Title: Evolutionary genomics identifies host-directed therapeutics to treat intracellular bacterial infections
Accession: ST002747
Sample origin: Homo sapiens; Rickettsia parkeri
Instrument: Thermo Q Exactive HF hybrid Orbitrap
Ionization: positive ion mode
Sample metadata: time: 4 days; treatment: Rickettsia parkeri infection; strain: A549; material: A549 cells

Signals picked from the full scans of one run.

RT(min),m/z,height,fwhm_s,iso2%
7.15,745.5951,1.2e6,13,-
7.15,896.7020,2.5e6,8,-
7.15,766.5807,9.7e5,38,-
7.15,838.6680,8.7e5,3,-
7.15,1513.9826,7.7e5,5,-
7.16,806.6488,2.9e6,6,-
7.17,766.6547,1.6e6,6,-
7.18,604.6024,1.2e6,5,-
7.18,740.6194,9.3e5,4,-
7.18,824.6166,8.8e6,5,-
7.18,830.6631,4.7e6,9,-
7.18,578.5876,2.7e6,5,8
7.18,849.6853,2.5e6,5,-
7.18,842.7181,1.6e6,6,-
7.18,794.6087,8.6e5,6,-
7.19,673.5964,3.2e6,6,-
7.19,655.5663,2.6e6,5,14
7.19,1293.8782,1.4e6,5,39
7.19,848.6832,1.1e6,4,-
7.20,774.6381,4.4e6,6,-
7.20,876.6861,3.6e6,6,-
7.20,1152.7987,2.9e6,6,-
7.20,808.6215,1.9e6,6,28
7.20,365.3051,1.1e6,6,-
7.20,1154.8049,9.2e5,5,-
7.20,859.7310,9.0e5,5,-
7.21,672.5928,7.1e6,5,-
7.21,646.5784,6.7e6,5,-
7.21,650.5725,6.5e6,5,-
7.21,629.5513,3.4e6,6,-
7.21,677.5475,1.3e6,5,-
7.21,674.6013,1.0e6,6,-
7.21,836.7018,9.6e5,5,-
7.21,876.6460,8.2e5,6,-
7.21,611.5413,8.1e5,5,-
7.22,826.6305,4.8e6,11,-
7.22,733.7189,3.1e6,6,14
7.22,1153.8019,2.0e6,6,-
7.23,628.6033,9.5e6,6,-
7.23,846.6740,8.9e6,6,-
